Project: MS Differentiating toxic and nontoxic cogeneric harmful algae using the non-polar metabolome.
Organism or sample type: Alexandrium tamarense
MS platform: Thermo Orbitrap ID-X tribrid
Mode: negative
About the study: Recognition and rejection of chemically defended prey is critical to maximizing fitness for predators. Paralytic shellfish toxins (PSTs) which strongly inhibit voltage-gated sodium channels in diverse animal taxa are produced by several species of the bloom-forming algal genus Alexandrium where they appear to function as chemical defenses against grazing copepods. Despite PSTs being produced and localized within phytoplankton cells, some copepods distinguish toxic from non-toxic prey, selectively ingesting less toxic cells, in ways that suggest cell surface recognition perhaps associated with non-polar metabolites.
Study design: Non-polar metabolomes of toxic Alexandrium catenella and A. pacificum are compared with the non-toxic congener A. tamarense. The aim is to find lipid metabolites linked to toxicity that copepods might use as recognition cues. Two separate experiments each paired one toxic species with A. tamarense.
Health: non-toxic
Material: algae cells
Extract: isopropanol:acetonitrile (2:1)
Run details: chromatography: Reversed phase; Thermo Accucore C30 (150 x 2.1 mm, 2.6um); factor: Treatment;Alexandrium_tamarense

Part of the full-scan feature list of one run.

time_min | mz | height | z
3.40 | 1183.909 | 6.9e5 | 1
3.41 | 431.378 | 1.5e6 | 1
3.41 | 158.975 | 2.0e6 | 1
3.41 | 881.548 | 1.5e6 | 1
3.41 | 555.383 | 1.2e6 | 1
3.42 | 614.446 | 2.3e6 | 1
3.42 | 1283.701 | 1.1e6 | 1
3.42 | 664.516 | 6.3e5 | 1
3.43 | 834.595 | 1.5e6 | 1
3.43 | 813.516 | 1.4e6 | 1
3.43 | 818.579 | 1.4e6 | 1
3.45 | 893.542 | 1.2e6 | 1
3.46 | 865.514 | 2.4e6 | 1
3.46 | 628.461 | 7.3e5 | 1
3.47 | 833.470 | 1.0e6 | 1
3.48 | 765.483 | 3.3e8 | 1
3.48 | 768.481 | 5.5e6 | 1
3.48 | 835.569 | 7.1e5 | -
3.49 | 769.484 | 1.4e6 | 1
3.50 | 1531.974 | 7.5e6 | 1
3.51 | 813.481 | 7.0e5 | 1
3.52 | 833.553 | 9.3e5 | 1
3.52 | 1145.682 | 7.5e5 | 1
3.53 | 819.527 | 1.2e6 | 1
3.53 | 874.605 | 6.2e5 | 1
3.53 | 791.499 | 2.9e6 | 1
3.53 | 646.490 | 2.8e6 | 1
3.54 | 1625.101 | 1.0e6 | 1
3.55 | 830.579 | 1.6e6 | 1
3.56 | 1121.649 | 1.7e6 | 1
3.57 | 904.616 | 4.7e7 | 1
3.57 | 1764.234 | 7.3e5 | 1
3.57 | 869.543 | 5.4e5 | 1
3.59 | 774.574 | 1.1e7 | 1
3.59 | 951.235 | 1.2e6 | 1
3.61 | 654.477 | 5.4e5 | 1
3.62 | 818.579 | 1.1e6 | 1
3.63 | 837.498 | 9.1e5 | 1
3.64 | 769.511 | 1.7e7 | 1
3.64 | 881.518 | 1.2e7 | 1
3.65 | 865.580 | 1.3e7 | 1
3.65 | 796.558 | 9.0e6 | 1
3.66 | 537.348 | 8.2e5 | 1
3.66 | 602.446 | 7.0e5 | 1
3.67 | 491.342 | 7.2e6 | 1
3.67 | 983.503 | 2.7e6 | 1
3.67 | 849.585 | 1.5e6 | 1
3.67 | 793.559 | 7.8e5 | 1
3.67 | 492.342 | 6.4e5 | 1
3.67 | 917.546 | 6.1e5 | 1
3.68 | 723.465 | 5.7e5 | 1
3.68 | 919.558 | 5.3e5 | 1
3.69 | 794.579 | 2.2e6 | 1
3.69 | 931.523 | 2.1e6 | 1
3.70 | 747.465 | 3.4e6 | 1
3.70 | 703.458 | 2.1e6 | 1
3.70 | 847.569 | 2.0e6 | 1
3.70 | 158.975 | 1.3e6 | 1
3.70 | 746.469 | 8.4e5 | -
3.71 | 817.436 | 9.9e5 | 1
3.71 | 628.461 | 7.0e5 | 1
3.71 | 817.514 | 5.5e5 | 1
3.72 | 1013.514 | 1.3e6 | 1
3.72 | 794.513 | 5.8e5 | 1
3.74 | 1171.664 | 6.7e6 | 1
3.74 | 793.511 | 1.5e6 | 1
3.74 | 642.477 | 8.9e5 | 1
3.74 | 1239.652 | 5.3e5 | 1
3.75 | 819.574 | 8.8e5 | 1
3.75 | 967.508 | 7.4e5 | 1
3.75 | 933.539 | 5.6e5 | 1
3.76 | 744.491 | 9.6e5 | 1
3.77 | 819.527 | 3.3e6 | 1
3.77 | 680.511 | 1.4e6 | 1
3.77 | 793.503 | 5.6e5 | -
3.77 | 959.595 | 1.9e6 | 1
3.77 | 699.465 | 6.6e5 | 1
3.78 | 1097.649 | 2.3e6 | 1
3.79 | 912.582 | 6.9e5 | 1
3.83 | 1644.193 | 7.7e6 | 1
3.84 | 844.595 | 1.5e8 | 1
3.85 | 668.493 | 2.1e6 | 1
3.85 | 834.567 | 7.6e5 | 1
3.87 | 879.595 | 2.4e6 | 1
3.88 | 744.563 | 9.2e5 | 1
3.88 | 1607.172 | 5.8e5 | 1
3.89 | 745.503 | 1.7e6 | 1
3.90 | 807.574 | 1.1e7 | 1
3.90 | 870.610 | 6.0e5 | 1
3.91 | 983.503 | 7.7e5 | -
3.91 | 1543.084 | 6.1e5 | 1
3.92 | 743.487 | 3.0e7 | 1
3.92 | 795.527 | 8.2e5 | 1
3.94 | 632.489 | 6.8e5 | 1
3.94 | 984.506 | 5.5e5 | -
3.95 | 616.461 | 2.0e6 | 1
3.95 | 1560.027 | 1.5e6 | 1
3.96 | 815.532 | 7.0e7 | 1
3.96 | 1009.611 | 2.7e6 | 1
3.96 | 851.508 | 8.0e5 | 1
3.97 | 1632.072 | 2.5e6 | 1
3.98 | 642.477 | 1.3e6 | 1
3.98 | 883.519 | 1.1e6 | 1
3.99 | 796.559 | 2.5e6 | 1
3.99 | 967.508 | 6.3e5 | 1
3.99 | 1239.972 | 6.1e5 | 1
4.01 | 469.438 | 1.8e7 | 1
4.01 | 893.877 | 3.6e6 | 1
4.01 | 501.396 | 1.1e6 | 1
4.01 | 459.409 | 6.7e5 | 1
4.01 | 841.547 | 2.0e6 | 1
4.01 | 985.519 | 7.2e5 | 1
4.02 | 846.610 | 3.0e6 | 1
4.02 | 630.477 | 9.5e5 | 1
4.02 | 583.414 | 7.3e5 | 1
4.02 | 649.449 | 5.9e5 | 1
4.04 | 771.527 | 3.6e6 | 1
4.04 | 1025.253 | 1.0e6 | 1
4.05 | 821.590 | 2.6e7 | 1
4.06 | 656.493 | 1.4e7 | 1
4.06 | 935.595 | 4.8e6 | 1
4.07 | 889.577 | 7.1e5 | 1
4.10 | 793.514 | 1.3e7 | 1
4.11 | 955.508 | 2.6e6 | 1
4.11 | 741.516 | 1.1e6 | 1
4.12 | 682.508 | 9.2e6 | 1
4.12 | 158.975 | 1.4e6 | -
4.13 | 775.496 | 1.2e6 | 1
4.13 | 971.503 | 7.5e5 | 1
4.13 | 731.489 | 5.4e5 | 1
4.13 | 821.542 | 6.1e5 | -
4.14 | 1034.525 | 8.2e5 | 1
4.16 | 822.537 | 2.0e7 | 1
4.16 | 819.530 | 1.2e6 | 1
4.16 | 890.525 | 8.1e5 | 1
4.18 | 646.505 | 8.1e5 | 1
4.19 | 788.524 | 1.7e6 | 1
4.20 | 932.647 | 1.3e6 | 1
4.20 | 469.438 | 7.5e5 | 1
4.21 | 802.605 | 1.3e6 | 1
4.23 | 810.574 | 4.9e6 | 1
4.23 | 745.503 | 2.4e6 | 1
4.23 | 878.561 | 5.3e5 | 1
4.25 | 620.489 | 1.1e6 | 1
4.26 | 707.489 | 1.6e6 | 1
4.27 | 797.542 | 2.1e7 | 1
4.27 | 751.496 | 3.8e6 | 1
4.27 | 865.530 | 2.5e6 | 1
4.27 | 750.500 | 9.4e5 | -
4.28 | 787.514 | 8.2e5 | -
4.30 | 854.564 | 1.1e6 | 1
4.31 | 688.492 | 8.0e5 | 1
4.33 | 670.508 | 2.3e7 | 1
4.34 | 714.508 | 1.2e6 | 1
4.34 | 738.496 | 7.4e5 | 1
4.36 | 646.505 | 6.9e5 | 1
4.38 | 1470.012 | 1.5e6 | 1
4.38 | 871.482 | 1.3e6 | 1
4.38 | 747.476 | 1.1e6 | -
4.38 | 933.539 | 5.2e5 | 1
4.38 | 757.505 | 1.1e7 | 1
4.38 | 801.512 | 8.3e6 | 1
4.38 | 800.516 | 2.0e6 | -
4.40 | 696.524 | 8.7e6 | 1
4.40 | 553.494 | 6.6e5 | 1
4.42 | 634.505 | 6.3e7 | 1
4.42 | 588.499 | 6.0e6 | 1
4.42 | 702.492 | 5.7e6 | 1
4.42 | 651.464 | 3.6e6 | 1
4.42 | 650.468 | 9.7e5 | 1
4.43 | 748.482 | 4.5e6 | 1
4.43 | 1224.013 | 8.0e5 | 1
4.43 | 660.501 | 6.8e5 | 1
4.45 | 847.558 | 4.5e6 | 1
4.45 | 747.518 | 1.7e6 | -
4.46 | 985.519 | 1.3e6 | 1
4.48 | 873.459 | 3.1e6 | 1
4.48 | 748.522 | 6.9e5 | 1
4.49 | 1363.042 | 4.3e6 | 1
4.49 | 798.537 | 1.0e6 | 1
4.50 | 773.534 | 3.4e7 | 1
4.50 | 624.476 | 2.9e7 | 1
4.50 | 651.495 | 4.1e6 | 1
4.50 | 841.521 | 1.1e6 | 1
4.51 | 158.975 | 1.6e6 | -
4.51 | 647.444 | 7.8e5 | 1
4.54 | 657.473 | 1.7e6 | 1
4.55 | 872.626 | 1.1e7 | 1
4.55 | 747.527 | 1.2e6 | 1
4.55 | 875.553 | 9.9e5 | 1
4.55 | 940.613 | 6.7e5 | 1
4.56 | 701.480 | 4.5e6 | 1
4.56 | 772.594 | 3.3e6 | 1
4.56 | 1099.273 | 1.2e6 | 1
4.56 | 700.484 | 1.1e6 | -
4.56 | 675.465 | 6.8e5 | 1
4.60 | 841.530 | 1.2e6 | 1
4.61 | 773.542 | 1.3e7 | 1
4.61 | 622.505 | 1.1e6 | 1
4.61 | 763.514 | 7.1e5 | 1
4.62 | 1110.645 | 3.3e6 | 1
4.64 | 824.553 | 9.7e5 | 1
4.70 | 1052.639 | 7.6e6 | 1
4.71 | 648.520 | 6.0e7 | 1
4.71 | 602.515 | 5.2e6 | 1
4.71 | 1252.045 | 2.3e6 | 1
4.72 | 716.508 | 4.8e6 | 1
4.73 | 638.492 | 7.1e6 | 1
4.73 | 762.498 | 7.0e6 | 1
4.73 | 665.511 | 1.6e6 | 1
4.73 | 951.513 | 5.5e5 | 1
4.73 | 674.517 | 5.3e5 | 1
4.74 | 601.449 | 1.6e6 | 1
4.75 | 761.534 | 9.3e5 | 1
4.75 | 1008.614 | 9.1e5 | 1
4.77 | 611.446 | 1.2e6 | 1
4.78 | 497.470 | 1.9e7 | 1
4.78 | 949.940 | 3.0e6 | 1
4.78 | 799.558 | 2.9e6 | 1
4.78 | 487.441 | 9.2e5 | 1
4.79 | 787.549 | 6.4e6 | 1
4.79 | 753.512 | 7.1e5 | 1
4.79 | 835.538 | 5.2e5 | 1
4.80 | 677.480 | 1.5e6 | 1
4.80 | 1010.694 | 7.1e5 | 1
4.81 | 830.592 | 6.0e5 | 1
4.82 | 523.486 | 1.7e6 | 1
4.95 | 158.975 | 3.0e6 | 1
4.95 | 776.545 | 1.4e6 | 1
4.95 | 624.520 | 8.9e5 | 1
4.95 | 810.276 | 5.7e5 | 1
4.96 | 653.480 | 8.4e5 | 1
4.99 | 802.560 | 1.5e7 | 1
4.99 | 870.548 | 1.1e6 | 1
4.99 | 787.550 | 8.3e5 | 1
5.01 | 523.486 | 5.3e5 | 1
5.09 | 703.496 | 6.0e5 | 1
5.12 | 649.454 | 7.4e5 | 1
5.18 | 1012.710 | 3.4e6 | 1
5.22 | 1227.670 | 6.1e5 | 1
5.22 | 785.566 | 5.6e5 | 1
5.23 | 717.579 | 8.6e6 | 1
5.23 | 584.525 | 8.3e5 | 1
5.23 | 649.513 | 5.2e5 | 1
5.24 | 581.526 | 4.5e6 | 1
5.24 | 950.673 | 6.4e6 | 1
5.24 | 679.496 | 3.7e6 | 1
5.24 | 1066.655 | 1.2e6 | 1
5.24 | 678.500 | 8.9e5 | -
5.25 | 775.550 | 9.3e5 | 1
5.26 | 1544.022 | 8.3e5 | 1
5.26 | 747.484 | 7.4e5 | 1
5.29 | 790.561 | 7.5e5 | 1
5.30 | 1021.517 | 4.1e6 | 1
5.30 | 943.501 | 1.5e6 | 1
5.31 | 953.528 | 1.5e8 | 1
5.31 | 1862.061 | 1.1e7 | 1
5.31 | 1067.507 | 4.1e6 | 1
5.34 | 816.576 | 1.1e7 | 1
5.34 | 1725.109 | 1.2e6 | 1
5.34 | 1023.522 | 6.8e5 | 1
5.37 | 608.526 | 1.5e6 | 1
5.38 | 1594.037 | 1.2e6 | 1
5.39 | 1878.056 | 2.1e6 | 1
5.39 | 797.500 | 6.1e5 | 1
5.40 | 983.539 | 2.4e6 | 1
5.40 | 729.512 | 1.9e6 | 1
5.40 | 1610.031 | 1.6e6 | 1
5.40 | 158.975 | 1.6e6 | -
5.40 | 799.482 | 7.4e5 | 1
5.41 | 968.540 | 1.9e6 | -
5.42 | 969.522 | 7.8e7 | 1
5.42 | 1037.511 | 2.4e6 | 1
5.42 | 1083.502 | 1.6e6 | 1
5.42 | 991.505 | 6.2e5 | 1
5.43 | 1894.049 | 4.7e6 | 1
5.43 | 959.496 | 1.5e6 | 1
5.45 | 801.574 | 2.5e6 | 1
5.45 | 1893.071 | 6.5e5 | -
5.45 | 1637.050 | 6.4e5 | 1
5.46 | 1291.884 | 1.8e6 | 1
5.47 | 913.534 | 1.1e6 | 1
5.47 | 967.545 | 3.6e6 | 1
5.48 | 717.615 | 5.4e5 | 1
5.49 | 755.528 | 6.8e5 | 1
5.50 | 951.514 | 1.8e6 | 1
5.50 | 633.557 | 5.6e5 | 1
5.57 | 816.576 | 1.5e6 | 1
5.59 | 968.547 | 1.7e6 | 1
5.59 | 697.468 | 8.4e5 | 1
5.60 | 629.480 | 2.0e6 | 1
5.60 | 953.529 | 8.0e5 | 1
5.65 | 1860.380 | 5.3e5 | 1
5.66 | 952.688 | 2.8e7 | 1
5.66 | 1020.676 | 1.5e6 | 1
5.67 | 655.496 | 7.0e5 | 1
5.70 | 525.501 | 5.3e6 | 1
5.70 | 593.487 | 5.6e5 | 1
5.71 | 551.517 | 8.2e5 | 1
5.72 | 777.600 | 6.0e5 | 1
5.72 | 158.975 | 1.1e6 | -
5.75 | 1051.527 | 6.3e6 | 1
5.75 | 1097.518 | 5.5e6 | 1
5.75 | 893.508 | 6.2e5 | 1
5.76 | 973.512 | 1.1e6 | 1
5.77 | 983.538 | 1.4e8 | 1
5.77 | 1922.081 | 9.6e6 | 1
5.77 | 1054.529 | 5.7e5 | 1
5.80 | 1100.520 | 7.5e5 | -
5.81 | 1053.533 | 1.3e6 | -
5.83 | 610.541 | 4.5e6 | 1
5.83 | 724.519 | 1.4e6 | 1
5.84 | 678.529 | 8.1e5 | 1
5.84 | 804.576 | 7.0e5 | 1
5.85 | 749.499 | 6.0e5 | 1
5.89 | 681.512 | 8.1e5 | 1
5.90 | 1018.530 | 1.4e6 | 1
5.90 | 838.307 | 1.1e6 | 1
5.92 | 158.975 | 3.0e6 | 1
5.95 | 1346.750 | 8.1e5 | 1
5.96 | 909.502 | 6.4e6 | 1
5.96 | 1775.011 | 5.6e5 | 1
5.97 | 997.555 | 5.2e5 | 1
5.98 | 977.490 | 8.0e5 | 1
6.13 | 726.534 | 6.8e6 | 1
6.13 | 629.547 | 6.6e5 | 1
6.14 | 612.557 | 3.2e7 | 1
6.14 | 680.544 | 8.8e6 | 1
6.14 | 602.528 | 2.3e6 | 1
6.14 | 1180.117 | 7.0e5 | 1
6.18 | 818.592 | 6.4e5 | 1
6.19 | 609.557 | 5.7e6 | 1
6.20 | 1011.571 | 5.0e6 | 1
6.20 | 723.535 | 1.4e6 | 1
6.20 | 677.545 | 9.3e5 | 1
6.21 | 1396.765 | 6.4e5 | 1
6.21 | 1079.559 | 6.4e5 | 1
6.22 | 158.975 | 7.4e5 | -
6.25 | 881.508 | 8.3e5 | 1
6.28 | 928.689 | 1.4e6 | 1
6.32 | 987.490 | 5.2e7 | 1
6.32 | 1929.983 | 2.9e6 | 1
6.32 | 1003.485 | 2.4e6 | 1
6.32 | 992.487 | 1.0e6 | 1
6.33 | 1101.468 | 3.6e6 | 1
6.34 | 1055.478 | 5.2e6 | 1
6.34 | 977.462 | 6.8e5 | 1
6.38 | 1147.747 | 1.1e6 | 1
6.43 | 1031.440 | 1.2e6 | 1
6.43 | 1073.698 | 1.2e6 | 1
6.45 | 1011.571 | 4.0e6 | 1
6.46 | 1407.879 | 8.3e5 | 1
6.46 | 657.512 | 4.3e6 | 1
6.46 | 1075.713 | 1.8e6 | 1
6.46 | 656.515 | 1.1e6 | -
6.46 | 725.499 | 8.1e5 | 1
6.46 | 927.469 | 6.3e5 | 1
6.46 | 1210.006 | 5.4e5 | 1
6.47 | 1047.715 | 1.5e6 | 1
6.47 | 1455.912 | 6.4e5 | 1
6.48 | 158.975 | 9.3e5 | -
6.49 | 553.531 | 6.2e6 | 1
6.49 | 683.527 | 2.6e6 | 1
6.49 | 682.531 | 6.4e5 | -
6.51 | 299.099 | 5.4e5 | -
6.52 | 1016.741 | 7.1e6 | 1
6.52 | 579.547 | 1.1e6 | 1
6.52 | 1084.729 | 6.2e5 | 1
6.53 | 917.631 | 7.0e5 | 1
6.57 | 1097.731 | 6.3e6 | 1
6.57 | 1017.501 | 1.4e6 | 1
6.57 | 1336.766 | 6.7e5 | 1
6.57 | 1165.718 | 5.6e5 | 1
6.60 | 997.699 | 8.5e5 | 1
6.61 | 1071.715 | 5.3e5 | 1
6.62 | 158.975 | 1.9e6 | 1
6.62 | 866.339 | 1.0e6 | 1
6.62 | 1123.746 | 7.4e5 | 1
6.62 | 1063.449 | 5.9e5 | 1
6.63 | 1011.571 | 5.6e5 | 1
6.63 | 1061.451 | 5.2e5 | 1
6.64 | 1036.603 | 1.7e6 | 1
6.64 | 1372.763 | 1.2e6 | 1
6.64 | 897.539 | 8.8e5 | 1
6.64 | 1149.762 | 6.1e5 | 1
6.65 | 1350.781 | 5.1e6 | 1
6.65 | 674.886 | 6.3e5 | 2
6.66 | 1125.762 | 8.4e5 | 1
6.66 | 1073.731 | 7.2e5 | 1
6.67 | 1256.809 | 6.5e5 | 1
6.68 | 1075.713 | 5.9e7 | 1
6.68 | 1143.701 | 1.4e6 | 1
6.69 | 1101.729 | 1.0e6 | 1
6.73 | 956.719 | 5.2e7 | 1
6.73 | 1270.824 | 1.7e6 | 1
6.73 | 1868.443 | 1.2e6 | 1
6.74 | 637.589 | 4.2e6 | 1
6.75 | 1024.708 | 1.5e6 | 1
6.75 | 1099.746 | 9.6e5 | 1
6.77 | 1075.746 | 5.3e6 | 1
